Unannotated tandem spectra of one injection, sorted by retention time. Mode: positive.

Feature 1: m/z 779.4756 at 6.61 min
strong (>30%): 779.4772
medium (5-30%): 227.2014 321.2421 775.5209 776.5294 777.4974
weak (<5%): 89.0589 133.0895 227.1521 228.2018 229.2047 285.2232 307.2590 322.2437 325.2734 330.7408 393.2184 580.3037 603.3572 604.3367 661.3872 663.3705 723.3928 730.5171 733.4658 775.8030 776.4766 776.9220

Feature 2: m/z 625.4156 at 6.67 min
strong (>30%): 227.2013 622.0288
medium (5-30%): 245.9370 540.0053 623.0321
weak (<5%): 204.9731 228.2039 243.9395 246.9194 247.9336 267.9398 269.9369 287.9485 289.9416 290.9254 309.9509 311.9488 325.2752 331.9543 351.9626 393.9716 413.9754 415.9726 455.9899 475.9930 477.9896 541.0086 558.0212

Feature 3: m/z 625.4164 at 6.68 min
strong (>30%): 622.0288
medium (5-30%): 227.2010 540.0067 623.0318
weak (<5%): 89.0592 228.2045 243.9418 245.9366 246.9218 247.9327 267.9414 269.9377 274.9330 287.9489 289.9434 290.9275 311.9468 329.9583 331.9527 349.9656 351.9613 391.9781 393.9701 413.9774 455.9839 475.9934 477.9910 558.0151

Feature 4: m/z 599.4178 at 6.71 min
strong (>30%): 227.2008
medium (5-30%): 228.2033 599.4186
weak (<5%): 89.0602 133.0858 205.1063 255.2311 403.1942 553.3948 557.3636 581.3879 597.3182 597.3984

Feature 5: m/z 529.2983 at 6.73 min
strong (>30%): 255.2309 529.2979
medium (5-30%): 89.0592 133.0868 177.1118 256.2361 303.1085 457.2784
weak (<5%): 85.1042 117.0527 117.0910 135.1201 175.0949 227.2034 228.1997 275.1092 291.2231 293.2009 337.2192 413.2448 458.2799 459.2791 509.4091 510.4083 522.3432 523.3425 526.4268 526.8323

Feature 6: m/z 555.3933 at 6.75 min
strong (>30%): 227.2005
medium (5-30%): 228.2036 255.2319 555.3922
weak (<5%): 89.0581 133.0902 257.2199 493.3080 509.3685 544.8508 552.8666 553.3303

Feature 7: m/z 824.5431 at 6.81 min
strong (>30%): 824.5439
weak (<5%): 255.2320 256.2358 595.3297 820.5930

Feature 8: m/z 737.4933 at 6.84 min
strong (>30%): 735.4874
medium (5-30%): 737.4936
weak (<5%): 507.2772

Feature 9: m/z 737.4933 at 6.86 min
strong (>30%): 735.4872
medium (5-30%): 737.4934
weak (<5%): 507.2768

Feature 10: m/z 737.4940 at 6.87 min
strong (>30%): 735.4877
medium (5-30%): 737.4935
weak (<5%): 507.2766

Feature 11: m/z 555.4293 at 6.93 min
strong (>30%): 255.2321
medium (5-30%): 256.2357 537.4009 538.4040 555.4303
weak (<5%): 89.0598 133.0855 177.1124 257.2379 331.1722 539.4062

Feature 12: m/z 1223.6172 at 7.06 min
strong (>30%): 1223.6235
medium (5-30%): 142.0271 205.1268 295.2846 369.3515 722.4810 864.4847 924.5169 983.5211 1044.5547 1103.5667 1104.5869 1105.6501 1106.6064 1163.5981 1164.6163 1165.5980 1200.6079 1219.6661 1220.0032 1221.6312 1221.7192
weak (<5%): 133.0862 173.1292 182.1113 223.1750 402.7543 432.2757

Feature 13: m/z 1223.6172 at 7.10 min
strong (>30%): 1223.6248
medium (5-30%): 79.0560 133.1018 142.0261 541.4112 547.8196 623.3990 662.4485 683.4382 923.5027 924.4974 983.5348 1043.5410 1103.5864 1104.5646 1161.6031 1163.5944 1164.6160 1220.5341 1220.6494 1221.6387 1221.7518
weak (<5%): 117.0746 173.1365 740.4216 1045.5714 1166.6377 1221.2019

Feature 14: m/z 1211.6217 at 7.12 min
strong (>30%): 1209.6378 1211.6213
medium (5-30%): 142.0250 671.4306 851.4779 911.5366 912.5475 971.5363 1031.5870 1032.5504 1091.5721 1092.5498 1092.5924 1149.6022 1151.5922 1152.6119 1207.6444 1208.6685
weak (<5%): 213.1590 251.1765 289.1802 734.4994 853.5340 910.5625 1030.5846 1031.5557 1089.5663 1150.6438

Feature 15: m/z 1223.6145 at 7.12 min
strong (>30%): 1223.6254
medium (5-30%): 133.1003 159.1158 169.1020 187.1503 279.2387 541.3991 542.4042 559.4196 683.4387 741.4144 863.5010 923.4987 983.5362 1043.5774 1044.5505 1103.5653 1104.5990 1163.6107 1164.6005 1165.6001 1167.6632 1210.0723 1219.6407 1219.7533 1220.6960 1221.6069 1221.6748

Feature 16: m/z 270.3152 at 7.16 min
strong (>30%): 270.3172
medium (5-30%): 85.0640 85.1023 109.1057 122.1065 146.0830
weak (<5%): 151.1483 173.1302 227.2040

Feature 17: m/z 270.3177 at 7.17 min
strong (>30%): 270.3169
medium (5-30%): 85.1013 99.1053 119.0851 208.0710 217.1869 224.2374 226.0872 230.2497 233.2177
weak (<5%): 97.1007 195.0148

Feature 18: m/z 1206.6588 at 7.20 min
strong (>30%): 971.5465 1031.5553 1089.5859 1091.5793 1150.6160 1151.5743 1152.5981 1204.6852 1206.6754
medium (5-30%): 129.0699 133.0756 173.1257 178.1187 181.1025 221.1435 235.1451 267.2079 431.3221 469.3869 527.4225 589.4360 851.4938 912.5131 1032.5637 1092.5808 1176.0164 1202.7490 1203.7240

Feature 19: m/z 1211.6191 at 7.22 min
strong (>30%): 1209.6458 1211.6221
medium (5-30%): 911.5140 971.5394 1031.5538 1089.5918 1091.5719 1092.5554 1092.6022 1149.6226 1151.6064 1152.5969 1152.6670 1207.6638 1208.7208
weak (<5%): 131.0844 201.1608 671.4318 792.4890 851.4900 852.5039 972.5540 1031.6063 1032.5634 1090.5914 1150.6110 1153.6202 1208.6516

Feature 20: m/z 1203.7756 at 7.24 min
strong (>30%): 283.2659 1142.6115 1203.7754
medium (5-30%): 133.0887 133.0995 150.1355 159.1151 171.1160 173.1352 185.1334 284.2617 333.2660 527.4385 529.4061 541.4052 601.4236 602.4316 709.4589 789.4823 841.5107 911.5161 1089.5833 1141.6056 1143.6022 1163.0637 1199.6488 1200.7805 1200.8613

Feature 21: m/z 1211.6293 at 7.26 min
strong (>30%): 1211.6208
medium (5-30%): 142.0252 789.4858 791.4860 911.5091 1031.5464 1032.5535 1091.5763 1092.5837 1149.6238 1151.6085 1152.5903 1153.6050 1207.6477 1208.6542 1209.6334
weak (<5%): 149.1343 177.1108 209.1274 223.1445 283.2660 284.2694 851.4855 971.5232 1030.5835 1089.5845 1090.5920 1208.7378

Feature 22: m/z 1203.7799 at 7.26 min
strong (>30%): 283.2607 1203.7753
medium (5-30%): 119.0826 135.1167 161.1298 177.1114 213.1682 251.1736 284.2647 447.3242 469.3775 541.4039 601.4313 602.4178 655.1473 721.4720 767.5080 769.4819 789.4758 1081.6053 1089.5948 1091.5790 1141.6082 1142.5990 1143.6042 1199.8232 1200.6980 1200.8298

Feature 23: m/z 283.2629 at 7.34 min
strong (>30%): 283.2649
medium (5-30%): 163.1456 242.2839 266.2812
weak (<5%): 142.1251 162.0907 205.1940 219.2134 240.2626 266.2524

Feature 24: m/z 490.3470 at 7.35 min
strong (>30%): 283.2633
medium (5-30%): 89.0589 133.0869 239.2368 255.2314 284.2663
weak (<5%): 81.0699 83.0852 85.1041 87.0451 95.0847 109.1007 134.0883 137.1290 166.0913 175.0940 177.1130 188.1025 199.1294 285.2686 327.2928 333.1863 357.2886 377.2146 485.3120 487.3188 488.2972 488.8041

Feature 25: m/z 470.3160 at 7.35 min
strong (>30%): 283.2629
medium (5-30%): 89.0600 133.0868 144.0784 239.2339 284.2691 467.2859 470.3165
weak (<5%): 81.0703 83.0872 85.1021 95.0841 97.0996 103.0376 111.0801 121.0982 123.1182 135.1161 165.1653 166.0935 177.1159 221.1507 251.1699 351.2098 352.2477 377.2043 397.2566 411.3055

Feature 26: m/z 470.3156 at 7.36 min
strong (>30%): 283.2634
medium (5-30%): 89.0596 133.0840 239.2384 284.2679 470.3197
weak (<5%): 81.0711 85.0967 87.0432 95.0859 117.0947 123.1144 144.0764 166.0920 177.1115 177.1653 187.1518 229.1950 232.1274 239.1528 283.1736 377.2176 378.2043 397.2576 421.2283 423.3574 424.3612 467.5488

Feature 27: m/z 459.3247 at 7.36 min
strong (>30%): 133.0864 283.2630
medium (5-30%): 89.0599 177.1119 284.2660
weak (<5%): 83.0832 87.0438 90.0611 95.0851 97.0995 102.0675 107.0709 117.0909 124.0794 155.0993 199.1237 221.1372 239.2381 265.1619 285.2723 310.3174 353.2149 457.3189 457.3489

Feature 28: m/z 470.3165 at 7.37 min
strong (>30%): 283.2622
medium (5-30%): 89.0615 133.0865 166.0933 239.2392 284.2661 423.3611 470.3174
weak (<5%): 85.1020 87.0425 95.0841 111.1187 123.1193 137.1288 144.0766 145.1003 159.1144 177.1124 188.1020 191.1785 203.1755 204.1791 221.1406 285.2111 307.2220 315.2315 378.2118 424.3566

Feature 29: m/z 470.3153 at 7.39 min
strong (>30%): 283.2626
medium (5-30%): 81.0724 89.0584 133.0870 239.2362 284.2649 322.3040 377.2186 423.3640 470.3180
weak (<5%): 80.0553 85.1015 95.0859 137.1360 159.1213 163.1487 203.1765 240.2342 275.2205 285.2729 289.2461 333.3115 336.3334 351.2266 375.1959 397.2491 453.3036 453.3682

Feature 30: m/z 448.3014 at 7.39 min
strong (>30%): 283.2637
medium (5-30%): 85.1037 98.9819 109.0997 133.0813 171.1420 221.1345 239.2359 255.2317 284.2665 285.2639
weak (<5%): 81.0734 84.0890 89.0588 102.0588 113.1288 116.9920 139.1487 144.0794 188.1011 220.1722 232.1307 233.1902 281.1318 310.1842 329.0213 353.2279 377.2195

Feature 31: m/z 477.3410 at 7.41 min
strong (>30%): 255.2319
medium (5-30%): 98.9846 227.1997 256.2349 283.2595
weak (<5%): 81.0321 90.0936 109.1030 135.1189 138.1317 156.1031 157.1205 177.1108 185.0367 239.1570 244.0475 255.1875 257.2405 262.1910 284.2652 284.8277 295.1935 319.2544 344.1983 418.2457 441.3508 446.1888 475.2961

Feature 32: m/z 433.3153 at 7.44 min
strong (>30%): 255.2315
medium (5-30%): 98.9837 256.2352 433.3112
weak (<5%): 99.1171 113.1240 116.9936 133.0854 137.1339 145.1053 157.0970 166.0785 171.1304 187.1554 223.0243 227.2096 239.2405 240.1050 263.1778 283.2668 309.2472 318.0653 323.1717 341.2863 391.2817 415.3257 431.2428

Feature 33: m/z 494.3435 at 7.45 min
strong (>30%): 89.0607 133.0866 177.1127 255.2335 309.2816 310.2834
medium (5-30%): 80.0564 81.0682 83.0863 85.0644 95.0834 102.0671 121.0987 125.1311 151.0879 164.1017 192.0512 195.1079 205.1611 222.1385 256.2292 259.2500 283.2639 285.2629 361.1209 375.3328 405.3236 491.3818

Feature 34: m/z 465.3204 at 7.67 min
strong (>30%): 465.3163
medium (5-30%): 109.1029 113.1327 133.0831 148.0587 149.1317 157.1225 161.1358 165.0907 209.0166 210.1090 223.0550 227.1999 229.0225 255.2345 289.2845 297.2805 330.1652 343.3249 345.2747 392.3544 405.2978 406.2842 407.3011 424.8203 445.3816 447.3566 463.4033

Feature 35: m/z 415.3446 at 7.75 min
strong (>30%): 309.2773
medium (5-30%): 95.0859 151.0992 255.2104 310.2836
weak (<5%): 89.0568 113.1371 137.0985 147.1218 149.1278 159.1144 161.0480 161.1328 177.1613 186.1129 227.2004 229.2825 239.1659 247.2166 256.2126 257.2180 273.2061 285.1561 297.2833 311.2875 312.3051 371.3346 373.3359

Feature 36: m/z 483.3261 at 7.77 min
strong (>30%): 481.3512 483.3282
weak (<5%): 89.0611 102.0755 113.0088 123.1121 144.0999 163.1536 180.0259 181.7839 191.1757 214.9250 228.2364 240.1638 255.2384 271.3220 276.2015 293.2477 307.3739 310.2898 463.3756 466.3693 478.8670 479.9330 480.2728 480.5611 481.5170 481.5456

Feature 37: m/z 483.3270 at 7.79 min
strong (>30%): 481.3509
medium (5-30%): 483.3323
weak (<5%): 87.0459 99.0442 121.1007 133.1037 149.1314 161.1302 177.1113 186.9961 193.1139 213.1672 255.2277 262.2661 287.0965 300.2173 351.1977 361.3102 425.3134 441.3594 443.7215 453.2630 464.3787 465.1525 480.3422 480.5508 480.5859 481.2488

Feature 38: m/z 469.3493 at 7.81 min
strong (>30%): 466.5372 469.3497
medium (5-30%): 81.0672 107.0755 122.1094 123.1152 144.0807 165.1613 171.1189 183.1738 188.0676 204.1518 205.1023 227.1982 228.1818 239.1384 286.2630 289.2876 309.3070 316.2427 347.3359 367.3080 405.2883 409.3381 412.3105 466.3099 467.3596 467.5438

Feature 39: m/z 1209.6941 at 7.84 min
strong (>30%): 131.0883 166.0928 187.1482 311.2901 528.4633 553.0878 1029.6121 1030.6161 1087.6394 1089.6436 1147.6827 1149.6599 1151.6615 1205.7318 1207.6910
medium (5-30%): 133.0891 201.1719 269.2247 277.0187 299.1758 514.3748 673.4538 706.5637 1090.6573 1136.3708 1150.6504 1152.6365 1206.7109

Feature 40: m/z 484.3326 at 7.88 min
strong (>30%): 311.2948
medium (5-30%): 87.0450 89.0613 133.0830 210.1174 227.1988 312.2997 481.5334
weak (<5%): 81.0729 90.0657 122.0648 127.1098 135.9814 137.1328 139.1462 201.0551 214.1533 267.2934 268.2755 276.1095 276.1611 309.2265 333.1926 351.7083 377.2299 473.3157 481.3439 482.3523

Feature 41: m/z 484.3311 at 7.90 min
strong (>30%): 311.2946
medium (5-30%): 166.0919 267.2702 312.2972
weak (<5%): 81.0706 89.0588 97.0993 109.0999 112.1223 115.1116 123.1157 125.1339 133.0880 144.0800 173.1511 177.1100 188.1053 193.1969 214.1541 253.9651 256.2686 268.2674 311.2390 481.2587 481.2950 481.3496 481.3852 482.3443

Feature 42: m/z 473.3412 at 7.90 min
strong (>30%): 133.0867 311.2941
medium (5-30%): 89.0610 177.1115 221.1398 283.2631 312.2979
weak (<5%): 81.0712 85.1005 87.0444 98.9842 102.0669 109.1017 117.0913 125.1306 131.0723 134.0894 142.0874 155.0963 171.1375 199.1266 199.1690 227.2052 309.1921 313.2997 324.3304 470.3579 471.3375

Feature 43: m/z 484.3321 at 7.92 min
strong (>30%): 311.2952
medium (5-30%): 133.0867 267.2691 312.2980
weak (<5%): 80.0548 83.0844 85.1026 87.0451 89.0604 95.0855 97.1004 99.1179 111.1165 144.0802 166.0877 173.1516 177.1104 188.1017 210.1149 249.2630 254.1414 313.3036 321.2306 351.2020 377.2155 481.2692 481.3452 484.3271

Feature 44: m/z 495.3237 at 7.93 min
strong (>30%): 311.2944 495.3234
medium (5-30%): 89.0589 133.0860 177.1132 267.2731 312.2952
weak (<5%): 83.0840 102.0634 119.0872 124.0566 124.0807 155.0038 155.0985 199.1283 200.1331 221.1348 247.1682 311.6988 312.2428 313.2969 347.3337 437.2525 459.2497 468.7196 475.3826 476.4055 492.8352

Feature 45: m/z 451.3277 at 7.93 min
strong (>30%): 133.0866 311.2944
medium (5-30%): 89.0587 171.1360 177.1123 221.1409 267.2701 312.2974
weak (<5%): 87.0443 98.9864 109.1032 113.0219 151.1482 155.1017 175.1327 183.1762 222.1462 227.2032 236.9700 239.1523 249.2598 265.1653 268.2726 303.2240 310.9698 310.9974 327.2001 354.2271

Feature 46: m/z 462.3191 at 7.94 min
strong (>30%): 89.0589 311.2935
medium (5-30%): 133.0863 177.1164 239.1460 267.2666 283.2621 312.2966 313.3020
weak (<5%): 85.0993 95.0872 107.0722 109.1002 123.0813 137.1276 144.0800 190.1228 228.9984 232.1296 243.1160 254.1398 263.9350 302.2744 321.2368 333.1760 343.2325 371.2217 377.3540

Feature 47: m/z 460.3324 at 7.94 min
strong (>30%): 311.2959
medium (5-30%): 85.1028 89.0604 139.0306 221.1400 224.0736 227.1985 239.1458 243.1196 283.2633 286.7328 309.2793 312.3007 345.1618 428.8805 457.2833
weak (<5%): 83.0877 126.0226 133.0890 155.0996 166.0922 195.1188 230.1534 262.3243 267.2737 311.2340 313.2975 458.2884

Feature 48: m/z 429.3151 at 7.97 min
strong (>30%): 311.2935
medium (5-30%): 76.0142 87.0420 89.0605 102.0673 131.0695 133.0852 155.0980 175.0997 177.1104 227.2019 265.1608 267.2660 277.1017 283.2660 312.2993 426.2627
weak (<5%): 95.0867 97.1058 111.1060 124.1181 149.0121 165.1638 240.1185 247.2425 268.2872 313.2950 396.8672

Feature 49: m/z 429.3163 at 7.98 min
strong (>30%): 177.1097 311.2932
medium (5-30%): 83.0872 84.0879 87.0441 89.0580 95.0867 109.0984 125.1339 131.0666 133.0826 133.1018 137.1337 161.1316 162.1395 199.0954 199.1209 207.1402 227.1987 240.2883 258.2122 267.2736 290.0341 309.2038 395.3768 410.2413 411.3598 426.7707

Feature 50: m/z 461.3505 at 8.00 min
strong (>30%): 283.2611
medium (5-30%): 89.0577 123.1180 153.0035 207.0336 284.2711 311.2989 312.2972
weak (<5%): 85.1022 115.0759 121.1025 133.0845 177.1154 227.1771 284.1625 288.1258 290.1493 308.0426 369.2253 444.2721 459.3910

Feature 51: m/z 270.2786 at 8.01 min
strong (>30%): 270.2805
medium (5-30%): 138.7980

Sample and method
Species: Homo sapiens
Mass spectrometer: maXis
Study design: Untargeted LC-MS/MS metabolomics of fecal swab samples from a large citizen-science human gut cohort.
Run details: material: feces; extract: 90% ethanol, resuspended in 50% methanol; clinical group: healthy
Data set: AmericanGut3K dataset
